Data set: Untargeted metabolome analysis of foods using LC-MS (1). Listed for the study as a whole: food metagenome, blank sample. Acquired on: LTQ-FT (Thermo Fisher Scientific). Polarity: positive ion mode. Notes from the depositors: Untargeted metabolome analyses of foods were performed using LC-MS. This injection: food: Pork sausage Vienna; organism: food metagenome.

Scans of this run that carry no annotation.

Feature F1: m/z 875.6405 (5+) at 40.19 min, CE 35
strong (>30%): 832.1279 850.3466 897.1887 915.0208 947.3945 948.0256 980.0319 1012.1204 1985.3346
medium (5-30%): 816.6347

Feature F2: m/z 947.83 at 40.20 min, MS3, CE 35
strong (>30%): 896.9175 921.5568 922.2177 933.1501
medium (5-30%): 513.4696 657.5070 883.0492 883.7446 897.5762 929.4360

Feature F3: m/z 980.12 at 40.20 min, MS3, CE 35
strong (>30%): 577.5521 958.6838 964.5049
medium (5-30%): 445.1365 660.5359 667.5367 833.4191 869.0223 902.3416 934.0536

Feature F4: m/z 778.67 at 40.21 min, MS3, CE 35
strong (>30%): 723.6865 728.1846 730.8315
medium (5-30%): 396.6709 460.1052 591.3829 621.0266 662.3635 724.9519 741.6972

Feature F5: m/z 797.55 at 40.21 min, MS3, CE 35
strong (>30%): 779.6365 782.4753
medium (5-30%): 260.8972 549.3089 734.1962 737.5256 759.5948 781.7283 783.1441 787.1746

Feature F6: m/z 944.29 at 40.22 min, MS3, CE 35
strong (>30%): 836.2933 878.9459 887.3008 921.5820 924.4214
medium (5-30%): 846.7507 877.7617 894.2041 911.4664 915.8753

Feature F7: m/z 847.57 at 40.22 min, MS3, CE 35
strong (>30%): 803.5411 814.5944 828.5239
medium (5-30%): 528.1696 591.2469 592.2598 663.5056 688.3219 731.6517 804.3770

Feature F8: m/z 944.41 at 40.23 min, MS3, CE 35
strong (>30%): 484.0963 845.2978 879.8120 888.9042 891.4193 898.3786 903.0215 921.1049 922.1906
medium (5-30%): 873.5294

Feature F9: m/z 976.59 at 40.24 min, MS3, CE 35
strong (>30%): 618.2454 824.0200 852.4158 864.5665 907.6978 928.0539 935.0540 952.5381 958.5594 965.0339

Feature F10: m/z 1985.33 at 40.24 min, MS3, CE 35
strong (>30%): 1944.7742
medium (5-30%): 1911.1079 1918.1333 1967.7346 1981.6553

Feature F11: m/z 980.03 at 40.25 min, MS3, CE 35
strong (>30%): 666.7198 667.3860 750.4907 913.6805 924.6420 932.6635 934.4352 952.6545 964.3344 965.0900

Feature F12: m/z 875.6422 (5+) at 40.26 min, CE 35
strong (>30%): 832.0584 846.8265 850.2492 897.2453 914.9885 947.7197 980.0796 1011.9517 1040.8790 1973.0979

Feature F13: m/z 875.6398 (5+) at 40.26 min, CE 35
strong (>30%): 832.1395 850.1311 897.1697 914.9136 947.7656 980.0425 1011.8697 1040.7035
medium (5-30%): 856.9053 1943.5292

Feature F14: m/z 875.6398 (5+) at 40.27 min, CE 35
strong (>30%): 832.2145 850.1962 897.1105 915.0096 947.8120 979.7476 980.4365 1012.3144
medium (5-30%): 750.1432 806.4254

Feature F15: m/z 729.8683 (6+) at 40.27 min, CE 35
strong (>30%): 695.3224 708.6985 714.1331 717.2385 832.0435 868.7335
medium (5-30%): 784.2435 809.8459 817.7900 1984.2917

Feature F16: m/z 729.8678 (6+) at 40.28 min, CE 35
strong (>30%): 695.4083 708.7710 717.5553 832.2111 868.9199
medium (5-30%): 714.3066 716.8646 767.9390 785.4908 809.8978

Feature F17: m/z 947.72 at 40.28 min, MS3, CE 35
strong (>30%): 868.8732 897.3366 921.3974 922.2287
medium (5-30%): 667.2101 708.3061 725.6295 869.5814 916.1268 932.9753

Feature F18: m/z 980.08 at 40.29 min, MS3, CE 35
strong (>30%): 424.3622 822.9100 887.3846 888.2754 925.8056 958.5710 959.3140 964.1702 965.1136 966.8461

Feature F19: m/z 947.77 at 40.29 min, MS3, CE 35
strong (>30%): 921.6299 933.2542
medium (5-30%): 734.7861 768.1292 860.5980 896.8793 911.2924 922.8781 925.2180 934.2949

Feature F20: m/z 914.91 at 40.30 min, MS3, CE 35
strong (>30%): 869.0439 877.8748
medium (5-30%): 595.6724 734.5611 761.2764 801.2899 810.7276 860.5901 865.1556 871.9716

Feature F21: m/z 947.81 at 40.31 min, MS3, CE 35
strong (>30%): 915.4794 921.6856
medium (5-30%): 658.2376 666.4444 868.9995 894.4282 897.2043 904.3470 922.4620 936.2292

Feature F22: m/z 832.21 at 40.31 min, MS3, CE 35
strong (>30%): 762.0762 767.7458
medium (5-30%): 513.9788 535.9638 736.8749 762.8210 765.6647 781.6522 786.0101
weak (<5%): 666.5464

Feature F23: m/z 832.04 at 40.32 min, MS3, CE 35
strong (>30%): 761.8795 767.4456 783.8926 785.6013
medium (5-30%): 653.3134 666.5000 708.5860 790.6511 795.4374 799.8057

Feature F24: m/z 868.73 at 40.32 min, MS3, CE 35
strong (>30%): 755.2482 816.4462
medium (5-30%): 666.5850 667.4316 684.2584 781.4359 784.0007 810.8028 819.5250 827.3828

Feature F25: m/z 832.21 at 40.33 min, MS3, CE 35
strong (>30%): 761.7593 767.4929
medium (5-30%): 622.5130 705.8754 725.5560 733.6138 736.7935 781.0434 784.3810 823.4828

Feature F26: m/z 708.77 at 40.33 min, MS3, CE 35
strong (>30%): 666.1574 695.4742
medium (5-30%): 538.2214 549.4438 573.0777 574.1467 600.3879 614.8149 672.0561 675.1763

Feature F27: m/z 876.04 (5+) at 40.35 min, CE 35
strong (>30%): 832.3674 850.1956 897.3022 914.9937 947.7863 980.0254 1012.0858
medium (5-30%): 857.1763 1041.0894 1995.4454

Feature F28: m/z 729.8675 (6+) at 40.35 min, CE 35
strong (>30%): 708.7219 717.1983 784.2159 832.0792 868.6634
medium (5-30%): 695.2294 714.2379 767.7940 1953.8734 1967.5955

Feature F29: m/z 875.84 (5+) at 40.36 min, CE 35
strong (>30%): 832.1237 850.1686 865.1127 896.9940 914.9081 947.6920 980.0920 1011.9352 1972.7693
medium (5-30%): 1040.7438

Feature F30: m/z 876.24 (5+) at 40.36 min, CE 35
strong (>30%): 832.1440 850.3886 897.3030 915.0934 947.5733 948.2101 980.1567 1012.1219
medium (5-30%): 750.0379 865.2630

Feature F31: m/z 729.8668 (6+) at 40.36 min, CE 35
strong (>30%): 695.2978 708.7612 714.1592 717.2480 832.1684 869.0546
medium (5-30%): 750.0394 767.7665 785.3951 1997.3224

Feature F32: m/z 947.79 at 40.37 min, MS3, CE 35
strong (>30%): 832.1152 864.8890 897.2347 906.3224 916.1725 921.2914
medium (5-30%): 823.0953 899.5358 930.7121 934.3287

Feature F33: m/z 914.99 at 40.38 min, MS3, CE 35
strong (>30%): 634.7714 666.5034 811.2989 816.6783 877.9300
medium (5-30%): 490.1684 742.6636 829.0486 832.4726 872.2286

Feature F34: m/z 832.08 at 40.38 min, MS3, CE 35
strong (>30%): 666.4488 767.2893 785.5941
medium (5-30%): 682.2556 755.6326 761.7423 767.9847 786.3223 790.6253 793.9731

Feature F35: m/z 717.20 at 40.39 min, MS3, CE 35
strong (>30%): 691.7704 695.3707
medium (5-30%): 241.0807 639.3848 642.3215
weak (<5%): 624.8069

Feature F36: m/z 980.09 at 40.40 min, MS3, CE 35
strong (>30%): 513.3848 868.7467 943.6052 964.4854
medium (5-30%): 443.0609 666.1712 939.1589 947.5989 958.8977 966.9780

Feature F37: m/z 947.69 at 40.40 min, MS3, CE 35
strong (>30%): 577.5672 773.5123 860.4414 899.7907 901.4850 911.2527 914.9538 916.1093 921.6063 922.3211

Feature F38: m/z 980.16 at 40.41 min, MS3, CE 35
strong (>30%): 261.3616 708.3625 761.7674 842.4529 943.9677 958.4683 959.1876 963.9016 964.5020
medium (5-30%): 860.4643

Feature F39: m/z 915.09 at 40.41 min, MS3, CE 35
strong (>30%): 622.6987 660.3261 761.7580 796.7021 816.1550 864.2971 869.2516 903.8160
medium (5-30%): 547.2075 589.4515

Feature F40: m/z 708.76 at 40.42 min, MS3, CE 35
strong (>30%): 270.1932 644.4193 666.2856 672.3113 675.1321 692.0916 695.0869 699.8918
medium (5-30%): 518.1022 679.0169

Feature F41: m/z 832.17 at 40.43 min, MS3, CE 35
strong (>30%): 485.6071 761.8655
medium (5-30%): 513.3204 767.5462 768.2691 769.2416
weak (<5%): 397.1249 822.8528

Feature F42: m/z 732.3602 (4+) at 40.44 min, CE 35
strong (>30%): 700.3812 708.7750 713.1511 719.2811 723.5411 780.4854 823.4550 866.1118 904.5925
medium (5-30%): 933.5555

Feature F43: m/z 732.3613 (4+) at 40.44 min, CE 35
strong (>30%): 700.4440 713.2716 719.3830 723.6375 780.5151 823.5048 866.1893
medium (5-30%): 708.7420 904.4844 933.4351

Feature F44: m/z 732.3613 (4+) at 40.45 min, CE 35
strong (>30%): 700.2404 713.0851 719.1493 723.5357 780.2741 823.3704 866.0674 1993.2386
medium (5-30%): 904.3613 933.3899

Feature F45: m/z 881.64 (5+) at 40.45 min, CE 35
strong (>30%): 838.9937 855.6210 904.2729 922.0528 954.7955 987.2124 1932.0966 1957.5935 1964.7006
medium (5-30%): 1976.5060

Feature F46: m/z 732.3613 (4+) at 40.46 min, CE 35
strong (>30%): 700.5489 713.0807 713.7752 719.4189 723.4196 724.0300 780.5798 823.4038 824.0568 866.2662

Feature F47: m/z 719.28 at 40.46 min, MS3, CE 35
strong (>30%): 699.5840 704.3585 708.7859
medium (5-30%): 626.1692 626.8923 676.7427 683.0078 690.8085 691.9188 700.4062

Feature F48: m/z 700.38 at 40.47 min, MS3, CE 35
strong (>30%): 649.7631 675.1492
medium (5-30%): 461.3765 626.2427 627.3625 645.0030 645.9070 650.6763 669.8248 674.1672

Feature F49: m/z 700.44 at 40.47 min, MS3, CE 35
strong (>30%): 585.6276 645.3727 650.3010 675.3544
medium (5-30%): 460.5308 626.4128 646.1096 676.1354 677.2576 678.3940

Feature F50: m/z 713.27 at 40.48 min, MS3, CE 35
strong (>30%): 587.9340 626.7951 633.7425 675.3828
medium (5-30%): 253.9619 511.0816 516.8207 520.4901 680.9008 704.4113

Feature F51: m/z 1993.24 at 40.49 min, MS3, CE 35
strong (>30%): 1896.6863 1940.1760 1977.8264
medium (5-30%): 1915.2849 1926.0535 1949.4958 1950.7690 1959.7539 1970.4265 1972.6587

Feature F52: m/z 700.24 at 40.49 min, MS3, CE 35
strong (>30%): 645.3166 649.7606 675.2597
medium (5-30%): 241.1932 443.3084 591.5025 650.8362 651.6335 662.6478 681.0263

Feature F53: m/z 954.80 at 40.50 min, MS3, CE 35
strong (>30%): 577.7853 603.2792 666.4039 720.2136 750.0961 791.6108 909.4509
medium (5-30%): 782.4686

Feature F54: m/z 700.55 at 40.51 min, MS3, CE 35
strong (>30%): 626.0936 645.2160 646.0656 675.2474 677.0695
medium (5-30%): 401.3417 442.1906 573.1929 663.0002 675.8880

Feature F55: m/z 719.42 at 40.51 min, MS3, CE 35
strong (>30%): 626.3804 708.7634
medium (5-30%): 589.4256 620.1077 666.9860 675.1970 680.2292 704.5139 705.1572 710.5060

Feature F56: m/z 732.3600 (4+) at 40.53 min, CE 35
strong (>30%): 700.3945 713.2753 719.3061 1950.0071 1988.7106
medium (5-30%): 723.5643 780.3026 823.5355 866.3378 1968.3837

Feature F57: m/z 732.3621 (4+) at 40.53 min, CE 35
strong (>30%): 700.4579 713.2791 719.2940 723.6362 780.4793 823.3188 866.1710 1973.8528
medium (5-30%): 708.7365 824.0855

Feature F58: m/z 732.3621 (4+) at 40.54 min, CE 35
strong (>30%): 700.3466 1931.2327 1992.2704
medium (5-30%): 713.2410 719.1013 823.4631 1906.9270 1960.7858 1967.9406 1975.2694

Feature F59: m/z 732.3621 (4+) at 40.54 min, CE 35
strong (>30%): 1989.9357
medium (5-30%): 700.5162 713.3184 719.2420 723.6360 823.5417 866.3162 1913.4333 1981.6707 1988.5670

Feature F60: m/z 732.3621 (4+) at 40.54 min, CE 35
strong (>30%): 700.3676 700.9748 713.2086 719.4738 723.6255 780.5966 866.3658 1943.2020
medium (5-30%): 713.9044 824.1062

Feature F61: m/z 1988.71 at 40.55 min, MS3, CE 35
strong (>30%): 1947.2537
medium (5-30%): 1872.7456 1919.2922 1936.9404

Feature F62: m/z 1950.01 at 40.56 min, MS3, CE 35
strong (>30%): 1776.4087 1873.5828 1889.3296 1896.5435
medium (5-30%): 1812.5620 1885.0662 1927.7083 1940.6899
weak (<5%): 1834.3411 1879.0208

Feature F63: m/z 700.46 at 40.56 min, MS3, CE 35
strong (>30%): 540.7282 547.3420 626.1306 627.3553 645.4337 675.0348 691.5267
medium (5-30%): 203.0855 537.3314 556.3665

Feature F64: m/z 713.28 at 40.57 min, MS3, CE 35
strong (>30%): 517.3192 615.9885 626.3553 627.0498 649.2941 651.8803 675.2845 676.2204 692.8935 696.3184

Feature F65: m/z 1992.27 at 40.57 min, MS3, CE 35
strong (>30%): 1903.1689 1916.4973 1929.2256
medium (5-30%): 1713.1221 1913.0056 1922.0913 1969.3508
weak (<5%): 1801.5566 1958.2607

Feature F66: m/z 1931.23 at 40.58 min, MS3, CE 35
strong (>30%): 1805.9331 1924.5015
medium (5-30%): 1886.7068 1907.4590

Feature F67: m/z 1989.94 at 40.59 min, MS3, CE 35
strong (>30%): 1863.6648 1939.8354 1968.7178 1986.9573
medium (5-30%): 1841.3625 1861.2131 1940.7271 1962.2429 1973.7942 1988.2263

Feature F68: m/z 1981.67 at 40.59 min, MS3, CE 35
strong (>30%): 1939.5706
medium (5-30%): 1854.9207 1856.4583 1883.8347 1914.5349 1933.9363 1947.9646 1960.4597 1967.8613 1969.5232

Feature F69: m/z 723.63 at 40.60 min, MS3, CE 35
strong (>30%): 704.4092 708.6835 709.3032 713.2994
medium (5-30%): 313.2443 511.4505 553.9053 643.3863 675.6632
weak (<5%): 493.4522

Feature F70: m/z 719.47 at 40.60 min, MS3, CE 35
strong (>30%): 704.2258 708.6768 709.6444
medium (5-30%): 619.1942 626.3561 676.0577 683.2784 687.4018 704.8914 707.1190

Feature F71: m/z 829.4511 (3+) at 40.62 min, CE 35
strong (>30%): 1049.4985 1113.7544 1170.8646 1911.3173 1950.8317 1960.7606 1995.1000
medium (5-30%): 1041.2446 1050.1964 1902.3361

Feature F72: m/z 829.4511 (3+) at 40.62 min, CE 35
strong (>30%): 1943.0587 1992.1449
medium (5-30%): 1049.8091 1113.8838 1665.5221 1855.8064 1948.2738 1949.4088 1953.0817 1997.7302

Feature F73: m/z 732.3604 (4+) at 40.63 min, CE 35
strong (>30%): 700.3777 713.2264 719.3809 723.5141 823.4874 910.4623 1834.7701 1964.4755 1975.9768 1984.3705

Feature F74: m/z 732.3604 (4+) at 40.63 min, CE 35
strong (>30%): 1802.1702 1826.7294 1961.5458 1966.7299 1977.5873 1984.7450 1988.5189 1998.2738
medium (5-30%): 1828.7477 1948.3346

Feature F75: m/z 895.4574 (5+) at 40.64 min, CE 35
strong (>30%): 856.9133 870.2325 921.7820 972.6497 1004.8933 1929.7640 1962.4315 1964.9915 1992.5470 1998.3087

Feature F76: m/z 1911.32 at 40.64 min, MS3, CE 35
strong (>30%): 1900.4705
medium (5-30%): 1844.6846
weak (<5%): 1763.2715 1888.2522

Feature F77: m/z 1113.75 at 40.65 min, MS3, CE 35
strong (>30%): 1040.6072 1049.5485
medium (5-30%): 703.0177 848.2720 984.2334 991.0787 1027.1541 1031.6469 1034.4951 1036.1091

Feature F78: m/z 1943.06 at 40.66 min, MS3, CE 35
strong (>30%): 1855.7947 1896.5583 1910.8481 1914.6436 1940.6582
medium (5-30%): 1720.8267 1819.4150 1885.6135 1909.0378 1927.3433

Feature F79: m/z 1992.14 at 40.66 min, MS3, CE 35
strong (>30%): 1942.3381 1951.7571 1974.0139
medium (5-30%): 1835.9368 1877.6257 1932.4524 1935.3054 1963.6213 1971.1990 1985.6423

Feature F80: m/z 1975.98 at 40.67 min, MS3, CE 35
strong (>30%): 1941.6335 1971.9282
medium (5-30%): 1870.3484 1891.0823 1903.6377 1914.3523 1918.6545 1939.1091 1949.3953 1966.8193

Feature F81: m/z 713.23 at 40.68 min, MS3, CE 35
strong (>30%): 626.5336 675.0858
medium (5-30%): 352.2211 453.0542 493.2325 512.2862 616.9744 685.0860

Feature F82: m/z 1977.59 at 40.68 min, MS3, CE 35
strong (>30%): 1942.3333 1948.5720 1967.5032
medium (5-30%): 1833.4031 1883.3923 1902.1382 1906.9705 1924.0664 1939.3889 1958.9595

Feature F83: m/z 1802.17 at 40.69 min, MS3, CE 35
strong (>30%): 668.9240 1648.2823 1650.2894 1695.7222 1767.7598 1769.1953 1784.1050 1788.3562
medium (5-30%): 525.0732 1610.1696

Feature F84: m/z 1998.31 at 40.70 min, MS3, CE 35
strong (>30%): 1884.3735 1930.4250 1952.5989
medium (5-30%): 1738.8665 1815.9048 1850.6619 1943.5630 1954.0593 1973.0378 1990.8792

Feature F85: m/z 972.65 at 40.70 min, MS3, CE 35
strong (>30%): 627.0727 922.0704

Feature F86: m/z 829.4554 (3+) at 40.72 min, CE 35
strong (>30%): 984.0959 993.2276 1040.7389 1049.3317 1050.0389 1113.6504 1114.2690 1170.8478 1981.1998 1993.0541

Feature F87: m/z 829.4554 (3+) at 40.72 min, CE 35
strong (>30%): 1040.6498 1049.5391 1113.7253 1170.9198 1985.2570 1989.6967
medium (5-30%): 993.0566 1896.8739 1902.2831 1990.8835

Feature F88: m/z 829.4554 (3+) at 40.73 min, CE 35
strong (>30%): 993.2635 1040.7903 1049.8547 1113.9227 1171.0415
medium (5-30%): 389.3967 762.8194 984.6103 1050.7521 1114.6951

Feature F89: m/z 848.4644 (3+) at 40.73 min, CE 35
strong (>30%): 1069.2013 1078.3608 1142.3459 1199.3759 1829.4811 1969.4275 1971.0948 1982.1428 1988.9335 1990.8660

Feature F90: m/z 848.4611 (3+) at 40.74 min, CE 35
strong (>30%): 1012.8220 1069.3400 1078.3855 1142.0696 1142.7474 1199.5769 1986.1976
medium (5-30%): 1021.5994 1022.3830 1079.2000

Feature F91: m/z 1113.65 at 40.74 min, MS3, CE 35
strong (>30%): 967.4578 1031.5133 1035.7692 1040.6031
medium (5-30%): 658.4822 703.4918 962.1896 984.7509 986.6433 993.3303

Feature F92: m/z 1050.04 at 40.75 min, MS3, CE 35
strong (>30%): 1031.6545
medium (5-30%): 781.1959 882.9546 904.0997 939.8130 942.5957 949.7267 991.2612 1022.8663 1032.3430

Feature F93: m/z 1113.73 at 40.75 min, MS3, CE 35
strong (>30%): 485.6477 749.1987 901.5042 967.7015 984.8802 1031.7406 1080.2549
medium (5-30%): 404.3392 775.5375 1018.7087

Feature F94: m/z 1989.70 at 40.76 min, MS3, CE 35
strong (>30%): 1904.5886 1961.5232 1965.1760
medium (5-30%): 1873.6650 1903.9302 1915.6062 1960.1331 1983.0664
weak (<5%): 1963.6663

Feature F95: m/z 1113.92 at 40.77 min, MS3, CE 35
strong (>30%): 745.4332 767.5458 870.6326 891.0043 899.0686 968.7047 1006.8220 1013.5386 1039.7451 1049.6213

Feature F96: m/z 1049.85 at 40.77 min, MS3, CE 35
strong (>30%): 557.5935 1031.6078
medium (5-30%): 636.3857 656.3935 708.4254 860.5956 865.8964 904.2732 991.0513 997.2805

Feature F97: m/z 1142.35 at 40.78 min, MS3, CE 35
strong (>30%): 440.2937 977.3597 986.8054 1021.5840 1024.5964 1025.5746 1063.8782 1069.1226 1078.1951 1124.5044

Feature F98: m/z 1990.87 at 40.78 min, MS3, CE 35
strong (>30%): 1867.8667 1911.1536 1968.9307 1978.5745 1985.0701
medium (5-30%): 1804.6431 1899.7773 1902.6306 1904.0603 1965.1250

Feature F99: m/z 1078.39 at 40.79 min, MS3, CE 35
strong (>30%): 642.8665 658.1738 929.5587 932.4224 945.3513 953.2540 955.6522 1011.6146 1028.4521 1060.2410

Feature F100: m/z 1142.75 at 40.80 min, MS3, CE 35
strong (>30%): 963.2408 1002.5388 1013.5547 1069.3187 1078.0735
medium (5-30%): 746.8107 1004.1775 1004.9503 1024.3279 1033.8053

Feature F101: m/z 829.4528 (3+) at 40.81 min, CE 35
strong (>30%): 984.2707 1040.8831 1049.8739 1113.8676 1170.9626 1903.4481 1927.4065 1959.8009 1972.8723 1984.4430

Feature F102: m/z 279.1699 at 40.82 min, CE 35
strong (>30%): 119.9906
medium (5-30%): 233.1584 261.0627
weak (<5%): 132.0006

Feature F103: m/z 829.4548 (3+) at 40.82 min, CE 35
strong (>30%): 1049.4564 1113.6484 1851.3993 1890.0052 1918.3226 1929.1923 1980.3444 1993.8029
medium (5-30%): 813.8299 1040.4840

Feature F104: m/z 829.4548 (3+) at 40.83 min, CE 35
strong (>30%): 1040.6235 1041.3971 1049.7798 1113.8289 1171.0554 1985.8134
medium (5-30%): 762.9830 984.5329 1956.6115 1967.3698

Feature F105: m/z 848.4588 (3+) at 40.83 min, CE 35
strong (>30%): 1142.2537 1972.5372
medium (5-30%): 1021.7571 1068.9884 1069.7170 1078.0896 1964.7992 1979.0725 1994.3998 1996.0699

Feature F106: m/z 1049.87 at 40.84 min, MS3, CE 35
strong (>30%): 935.4202 949.6741 1031.6458
medium (5-30%): 882.7911 884.1146 909.2961 933.5884 1019.2697 1026.0724

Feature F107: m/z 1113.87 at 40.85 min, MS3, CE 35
strong (>30%): 858.7600 874.2057 908.1263 953.6221 967.3422 1031.6410 1040.6235 1049.4482
medium (5-30%): 332.6836 644.1271

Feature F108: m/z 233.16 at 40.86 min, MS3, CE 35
strong (>30%): 119.9787
medium (5-30%): 85.9434

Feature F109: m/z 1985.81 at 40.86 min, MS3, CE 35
strong (>30%): 1937.5154 1942.4001 1950.3481 1963.3940
medium (5-30%): 1737.5017 1904.8806 1919.4685 1939.5051 1946.2739 1966.2947

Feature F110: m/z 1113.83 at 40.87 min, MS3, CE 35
strong (>30%): 926.2460

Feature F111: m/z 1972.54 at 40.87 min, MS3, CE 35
strong (>30%): 1887.5813
medium (5-30%): 1787.4851 1872.5173 1873.2742 1885.2749 1906.0769 1909.7798 1922.8438 1925.0066 1962.2917

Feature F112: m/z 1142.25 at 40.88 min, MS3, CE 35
strong (>30%): 911.4415 1046.3185 1069.2175
medium (5-30%): 771.2170 897.6074 941.3457 963.4005 995.5164 1006.2697 1124.2422

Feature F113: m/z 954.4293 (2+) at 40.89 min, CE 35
strong (>30%): 786.1942 892.5259 917.2225 936.7797 991.5674 1016.3054 1761.5778 1821.3933
medium (5-30%): 1104.5189 1857.9491

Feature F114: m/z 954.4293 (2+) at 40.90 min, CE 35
strong (>30%): 1016.4499 1104.6237 1895.4940
medium (5-30%): 786.2955 803.9848 892.4482 917.0220 936.4741 991.6722 1761.4309

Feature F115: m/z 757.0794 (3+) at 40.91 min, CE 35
strong (>30%): 679.2551 735.7740 835.7147 900.2542 956.7808 1928.4500 1934.7762 1937.9373 1990.0897
medium (5-30%): 1848.2384

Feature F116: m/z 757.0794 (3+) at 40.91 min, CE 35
strong (>30%): 679.1888 735.5481 835.4886 900.2083 956.7619 1958.0677 1987.9314
medium (5-30%): 771.1722 836.1194 1976.8585

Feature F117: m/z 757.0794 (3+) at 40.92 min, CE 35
strong (>30%): 679.1674 735.6985 835.7509 900.3401 1920.5393 1933.0995 1979.0421 1988.2789 1999.1932
medium (5-30%): 1996.3918

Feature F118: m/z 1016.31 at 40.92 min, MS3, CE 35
strong (>30%): 786.1915 917.3386
medium (5-30%): 696.9497 760.2653 804.0248 899.4188
weak (<5%): 596.1028
